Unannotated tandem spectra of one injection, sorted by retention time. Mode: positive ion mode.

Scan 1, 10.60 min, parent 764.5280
**over 50%** 764.527
**15 to 50%** 745.181	744.846	745.516
**up to 15%** 745.851	226.953	746.190	158.965	762.009	762.263

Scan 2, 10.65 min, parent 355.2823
**over 50%** 355.283
**up to 15%** 90.979	158.962	80.951	353.265

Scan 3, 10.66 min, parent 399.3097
**over 50%** 399.309
**15 to 50%** 129.988
**up to 15%** 397.288	158.966

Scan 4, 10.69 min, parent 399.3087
**over 50%** 399.309
**15 to 50%** 129.989
**up to 15%** 158.965

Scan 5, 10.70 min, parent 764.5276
**over 50%** 764.528
**up to 15%** 745.180	744.846	745.516	226.952	745.854	761.766	216.924	762.005	467.311

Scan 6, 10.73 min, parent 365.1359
**over 50%** 90.978	365.137	158.965
**15 to 50%** 226.951
**up to 15%** 243.100	184.888

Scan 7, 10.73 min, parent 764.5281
**over 50%** 764.528
**up to 15%** 745.182	745.517	744.848	226.950	745.848	761.765	158.965	762.013	496.332

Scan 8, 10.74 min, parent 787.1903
**over 50%** 764.527	764.193	764.862
**15 to 50%** 765.198	765.529
**up to 15%** 226.952	745.185	763.516	744.841	785.526

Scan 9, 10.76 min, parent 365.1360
**over 50%** 90.978	365.137	158.965
**15 to 50%** 226.951

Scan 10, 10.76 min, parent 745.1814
**over 50%** 745.181
**up to 15%** 226.952	265.963	729.242	158.961	728.991	729.906	728.740	728.492	741.499

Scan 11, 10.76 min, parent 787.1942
**over 50%** 764.528	764.192	764.864
**15 to 50%** 765.198	765.531	226.951
**up to 15%** 765.863	763.848	745.176	243.942

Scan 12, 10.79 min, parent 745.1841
**over 50%** 745.181
**up to 15%** 226.951	265.965	728.996	728.488	728.751	729.250	129.987	158.966	270.979

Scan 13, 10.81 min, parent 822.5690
**over 50%** 822.571
**up to 15%** 764.526	764.863	226.953	764.190	496.337	438.290	554.380	467.309	380.242

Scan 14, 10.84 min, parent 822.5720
**over 50%** 822.570
**up to 15%** 764.526	764.861	764.196	226.952	438.292	467.318	765.188	409.267	81.033

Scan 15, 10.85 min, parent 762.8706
**over 50%** 226.952
**15 to 50%** 216.921	467.311	438.289	158.965	496.330	352.899	745.186	679.456	744.861

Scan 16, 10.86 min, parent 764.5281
**over 50%** 764.528
**up to 15%** 226.951	496.331	467.313	745.182	438.289	744.846	409.266	761.765	447.292

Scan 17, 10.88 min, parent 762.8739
**over 50%** 226.951
**15 to 50%** 216.921	496.330	352.896	467.311	420.886	554.373	525.350	409.267	380.243

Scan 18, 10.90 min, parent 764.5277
**over 50%** 764.528
**up to 15%** 226.952	409.269	438.287	467.310	525.350	496.331	554.372	745.180	447.291

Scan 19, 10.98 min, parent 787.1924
**over 50%** 764.528	764.194	764.862
**15 to 50%** 765.196	765.532
**up to 15%** 226.952	783.876	783.546	765.866

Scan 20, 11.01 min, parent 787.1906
**over 50%** 764.529	764.194	764.863
**15 to 50%** 765.196	765.534
**up to 15%** 226.951	783.873	784.208	783.537	765.868

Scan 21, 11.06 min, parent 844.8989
**over 50%** 822.572	822.905	822.238
**15 to 50%** 823.237	823.570	226.953
**up to 15%** 841.919	842.255	841.578	265.962

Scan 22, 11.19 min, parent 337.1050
**over 50%** 337.105
**up to 15%** 335.182	135.002

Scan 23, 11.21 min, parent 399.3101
**over 50%** 399.309
**15 to 50%** 129.988
**up to 15%** 265.960	397.326	86.001

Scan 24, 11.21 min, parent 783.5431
**over 50%** 764.529	764.194	764.861	783.538
**15 to 50%** 765.196
**up to 15%** 765.527	226.952	765.279	765.854	265.962

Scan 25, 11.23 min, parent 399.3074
**over 50%** 399.309
**up to 15%** 129.987	90.978	397.295	158.967	261.107	265.967

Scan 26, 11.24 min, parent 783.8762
**over 50%** 783.876	764.530	764.196	764.864
**15 to 50%** 765.201
**up to 15%** 226.952	765.527

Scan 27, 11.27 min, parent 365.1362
**over 50%** 90.978	365.137	158.964
**15 to 50%** 226.952
**up to 15%** 243.101	129.988

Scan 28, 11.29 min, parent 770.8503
**over 50%** 226.952
**15 to 50%** 362.927
**up to 15%** 158.965	430.911	294.942	754.505	767.727	90.977	265.962

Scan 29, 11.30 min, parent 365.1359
**over 50%** 90.978	365.136	158.965
**15 to 50%** 226.951

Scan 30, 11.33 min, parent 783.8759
**over 50%** 783.875
**15 to 50%** 764.526	764.189
**up to 15%** 764.867	765.201	226.952	765.524	765.265	782.289	765.771

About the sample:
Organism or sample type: Homo sapiens
Mass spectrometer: impact
Sample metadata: method: C18 RP-UHPLC, positive mode, Bruker Maxis Impact; material: Urine
Project: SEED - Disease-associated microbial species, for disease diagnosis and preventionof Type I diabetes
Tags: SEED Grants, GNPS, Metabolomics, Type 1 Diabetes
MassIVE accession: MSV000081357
